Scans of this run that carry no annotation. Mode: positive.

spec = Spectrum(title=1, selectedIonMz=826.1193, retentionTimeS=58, msms=[(188.0709, 23), (205.0967, 15), (622.0288, 100), (623.0342, 17)])

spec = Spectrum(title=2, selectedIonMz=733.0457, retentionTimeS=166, msms=[(114.0684, 10), (131.0026, 11), (149.0114, 27), (377.0215, 58), (602.0310, 13), (622.0253, 100), (644.0115, 56)])

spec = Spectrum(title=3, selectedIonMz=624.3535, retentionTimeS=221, msms=[(477.9888, 4), (540.0051, 10), (622.0284, 100)])

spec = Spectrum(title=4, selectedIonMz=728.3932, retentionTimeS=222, msms=[(84.0453, 16), (84.0817, 18), (101.0719, 41), (129.0677, 14), (129.1010, 100), (130.0495, 36), (131.0029, 13), (147.0772, 59), (155.0811, 25), (201.1231, 17), (212.1079, 14), (240.1007, 15), (241.0818, 32), (242.1479, 27), (254.1478, 16), (257.1258, 74), (257.1602, 13), (258.1091, 59), (275.1339, 27), (313.2211, 17), (323.2050, 20), (341.2198, 34), (382.2063, 18), (412.2548, 24), (426.1643, 15), (433.2427, 15), (433.7401, 14), (518.7911, 22), (519.2957, 16), (622.0243, 18), (637.3638, 13), (650.8362, 25), (679.3729, 14), (722.7075, 21), (725.4275, 23), (728.3958, 34)])

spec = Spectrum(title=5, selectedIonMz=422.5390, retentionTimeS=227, msms=[(84.0449, 21), (129.1034, 37), (131.0007, 100), (149.0123, 54), (167.0196, 30)])

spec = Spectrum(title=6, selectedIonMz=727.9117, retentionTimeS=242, msms=[(129.1015, 17), (136.0734, 8), (141.1014, 21), (169.0987, 17), (169.1353, 11), (183.1470, 6), (197.1260, 6), (215.0854, 5), (215.1386, 100), (216.1409, 14), (268.1609, 7), (284.1572, 6), (302.1699, 17), (538.7832, 7), (543.7888, 7), (567.3472, 6), (568.3444, 6), (585.3194, 8), (622.0228, 17), (642.3234, 5), (674.3556, 5), (674.7070, 12), (675.0419, 5), (680.4320, 6), (698.3602, 5)])

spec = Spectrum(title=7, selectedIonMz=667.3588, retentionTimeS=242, msms=[(70.0658, 7), (86.0964, 5), (120.0777, 5), (129.1006, 6), (183.1473, 6), (185.0906, 5), (211.1460, 7), (213.0875, 21), (226.1582, 4), (310.1387, 8), (311.1469, 4), (326.1724, 9), (425.1644, 4), (622.0287, 100), (623.0347, 12), (628.9888, 5), (629.3278, 7)])

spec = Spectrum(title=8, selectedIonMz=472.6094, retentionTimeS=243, msms=[(70.0667, 62), (74.0609, 27), (86.0977, 69), (102.0551, 32), (112.0886, 43), (115.0880, 28), (116.0708, 71), (129.1023, 29), (144.0661, 48), (156.1145, 28), (157.0982, 41), (158.0935, 44), (173.1294, 32), (175.1180, 100), (197.1297, 53), (201.1229, 40), (217.1348, 72), (235.1169, 34), (245.1265, 34), (271.1741, 58), (279.1621, 31), (293.1581, 70), (299.1725, 44), (311.1795, 30), (314.1496, 33), (320.1804, 35), (328.6947, 36), (332.1596, 46), (367.2627, 29), (397.2230, 28), (401.2870, 30), (425.2280, 57), (428.2269, 36), (429.2083, 44), (446.2386, 45), (450.7531, 29)])

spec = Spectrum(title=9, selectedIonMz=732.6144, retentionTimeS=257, msms=[(86.0963, 14), (120.0832, 23), (129.1032, 31), (131.0041, 29), (149.0117, 56), (169.1312, 14), (183.1506, 21), (203.0794, 15), (227.1015, 23), (377.0175, 53), (589.2025, 17), (602.0226, 18), (622.0286, 100), (623.0474, 16), (644.0065, 29)])

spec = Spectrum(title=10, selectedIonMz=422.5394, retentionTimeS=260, msms=[(131.0028, 100), (149.0121, 59), (167.0229, 42), (393.9731, 22)])

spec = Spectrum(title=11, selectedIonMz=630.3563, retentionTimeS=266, msms=[(70.0639, 2), (86.0954, 4), (129.0988, 3), (132.1041, 2), (144.0655, 2), (173.1295, 3), (217.1343, 2), (227.1018, 3), (279.1599, 2), (293.1635, 3), (314.1501, 2), (320.1836, 7), (320.6856, 2), (325.1773, 2), (332.1603, 4), (334.1749, 2), (334.6819, 2), (391.2182, 3), (450.7697, 2), (494.2718, 3), (494.7805, 2), (495.2735, 2), (499.2590, 2), (508.7756, 3), (517.2827, 3), (527.2982, 2), (543.2991, 2), (550.7985, 2), (551.8106, 2), (568.2881, 2), (569.2939, 2), (573.8174, 11), (574.3234, 6), (574.8210, 2), (608.3441, 2), (630.3578, 100)])

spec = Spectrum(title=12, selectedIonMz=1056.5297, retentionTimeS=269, msms=[(169.1349, 28), (197.1279, 49), (235.1040, 7), (263.1038, 5), (281.1477, 5), (284.1615, 5), (378.2026, 100), (379.2023, 25), (380.2053, 7), (465.2335, 25), (466.2402, 8), (579.2773, 5), (589.2651, 10), (738.3268, 5), (779.3934, 4), (858.4261, 5), (867.4305, 4), (867.9310, 6), (965.5033, 4), (966.0042, 7), (1056.5323, 18)])

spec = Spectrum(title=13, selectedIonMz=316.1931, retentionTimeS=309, msms=[(105.0345, 26), (149.0140, 6), (149.0589, 100), (194.1891, 26), (212.1973, 5), (270.1856, 8), (298.1813, 15), (314.2401, 7), (316.1927, 29)])

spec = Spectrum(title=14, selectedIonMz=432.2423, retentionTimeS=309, msms=[(95.0514, 13), (113.0589, 9), (135.0813, 7), (135.1164, 5), (147.0818, 5), (151.0687, 5), (175.1489, 5), (181.1629, 5), (193.1590, 100), (194.1655, 21), (247.2047, 6), (275.1996, 25), (293.2110, 71), (294.2150, 13)])

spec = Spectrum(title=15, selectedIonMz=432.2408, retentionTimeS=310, msms=[(141.1274, 7), (193.1583, 100), (194.1619, 20), (195.0998, 7), (247.2064, 7), (275.2015, 20), (293.2106, 68), (294.2118, 12)])

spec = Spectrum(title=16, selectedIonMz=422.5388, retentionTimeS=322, msms=[(98.9772, 11), (100.9910, 11), (112.9903, 13), (131.0016, 100), (149.0127, 69), (167.0217, 33), (267.9864, 12), (351.9612, 11), (413.9800, 11)])

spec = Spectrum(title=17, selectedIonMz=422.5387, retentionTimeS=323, msms=[(112.9903, 17), (131.0004, 77), (149.0122, 100), (152.9947, 17), (167.0220, 40), (287.9492, 16), (331.9549, 18), (393.9716, 22)])

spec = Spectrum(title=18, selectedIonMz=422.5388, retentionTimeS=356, msms=[(98.9751, 23), (131.0014, 100), (149.0126, 58), (167.0231, 19)])

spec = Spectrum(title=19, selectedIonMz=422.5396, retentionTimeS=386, msms=[(112.9888, 19), (131.0010, 100), (149.0113, 78), (377.0121, 23)])

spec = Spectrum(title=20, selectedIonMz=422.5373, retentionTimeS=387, msms=[(112.9920, 15), (131.0011, 100), (149.0126, 52), (331.9479, 19), (393.9717, 16)])

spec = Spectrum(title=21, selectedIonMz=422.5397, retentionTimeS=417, msms=[(131.0010, 100), (149.0139, 26), (184.0724, 17), (413.9731, 16)])

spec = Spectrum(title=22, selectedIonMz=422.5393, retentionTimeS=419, msms=[(131.0007, 100), (149.0123, 94), (297.4859, 27), (327.4994, 23), (376.5047, 19)])

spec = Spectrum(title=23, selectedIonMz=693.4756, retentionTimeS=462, msms=[(184.0741, 12), (478.3275, 2), (691.4286, 3), (693.4746, 100)])

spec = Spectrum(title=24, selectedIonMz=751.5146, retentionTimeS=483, msms=[(133.0868, 3), (184.0737, 9), (385.2744, 2), (389.3035, 3), (622.0315, 2), (748.4553, 2), (749.4648, 2), (751.5189, 100)])

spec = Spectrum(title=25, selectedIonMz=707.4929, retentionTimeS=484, msms=[(133.0860, 1), (184.0710, 3), (705.4228, 2), (705.4599, 3), (707.4908, 100)])

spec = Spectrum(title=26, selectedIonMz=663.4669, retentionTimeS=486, msms=[(184.0713, 5), (622.0302, 12), (663.4675, 100)])

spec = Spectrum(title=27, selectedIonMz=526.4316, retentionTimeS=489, msms=[(89.0611, 100), (133.0864, 97), (177.1142, 70), (184.0720, 51), (213.1095, 19), (239.1480, 23), (327.1995, 86), (337.2050, 33), (341.1843, 27), (478.3302, 37), (523.2547, 21), (523.3481, 35), (524.3663, 23)])

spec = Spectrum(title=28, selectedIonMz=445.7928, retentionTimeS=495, msms=[(163.0140, 5), (313.2097, 9), (321.2158, 10), (331.2139, 6), (337.2096, 7), (339.2214, 25), (357.2321, 7), (443.3341, 100)])

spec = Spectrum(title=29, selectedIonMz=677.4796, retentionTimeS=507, msms=[(184.0735, 14), (365.1422, 2), (675.4100, 4), (677.4831, 100)])

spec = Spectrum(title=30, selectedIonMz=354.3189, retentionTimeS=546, msms=[(86.0965, 9), (125.0002, 32), (184.0739, 100), (185.0759, 9), (256.2623, 5), (264.2684, 85), (265.2713, 28)])

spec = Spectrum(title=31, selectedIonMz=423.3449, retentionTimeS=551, msms=[(184.0752, 12), (423.3464, 100)])

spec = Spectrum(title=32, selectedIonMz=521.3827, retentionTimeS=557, msms=[(184.0740, 14), (519.3580, 7), (521.3808, 100)])

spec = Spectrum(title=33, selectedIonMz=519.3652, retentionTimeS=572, msms=[(184.0748, 15), (519.3665, 100)])

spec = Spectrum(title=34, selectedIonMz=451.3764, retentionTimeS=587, msms=[(451.3760, 100)])

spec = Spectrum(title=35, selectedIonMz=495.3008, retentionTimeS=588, msms=[(145.0767, 3), (184.0770, 2), (495.2993, 100)])

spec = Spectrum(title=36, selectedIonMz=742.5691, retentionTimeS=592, msms=[(184.0733, 100), (185.0762, 5), (601.5175, 9), (602.5207, 6), (603.5350, 11), (605.5476, 12), (742.5780, 7)])

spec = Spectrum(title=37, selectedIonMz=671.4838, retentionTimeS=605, msms=[(184.0734, 26), (279.2296, 5), (313.2755, 7), (335.2248, 8), (339.2896, 9), (389.2373, 7), (391.2438, 7), (393.2579, 5), (668.4161, 4), (669.4192, 10), (669.4550, 10), (671.4860, 100)])

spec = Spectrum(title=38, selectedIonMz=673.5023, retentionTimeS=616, msms=[(123.1155, 3), (184.0755, 17), (185.0750, 2), (313.2716, 2), (335.2174, 13), (336.2157, 3), (339.2871, 3), (392.2444, 2), (453.3569, 2), (561.4078, 4), (563.3961, 4), (670.4247, 3), (670.4822, 4), (671.4855, 16), (673.5001, 100)])

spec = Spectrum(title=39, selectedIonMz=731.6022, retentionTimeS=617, msms=[(184.0733, 100), (185.0806, 5), (337.2740, 27), (338.2787, 8), (339.2897, 10), (587.5380, 4), (589.5185, 15), (590.5199, 5)])

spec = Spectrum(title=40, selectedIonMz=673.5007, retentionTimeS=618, msms=[(181.0825, 2), (184.0727, 9), (313.2745, 2), (335.2203, 9), (336.2178, 2), (339.2915, 2), (391.2439, 4), (563.4056, 2), (564.3967, 2), (669.9330, 2), (670.4888, 2), (671.4875, 11), (673.4984, 100)])

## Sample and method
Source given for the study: food metagenome
MS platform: maXis
Run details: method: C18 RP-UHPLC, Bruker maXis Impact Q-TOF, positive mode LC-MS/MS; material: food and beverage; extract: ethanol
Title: Global Foodomics dataset 3500
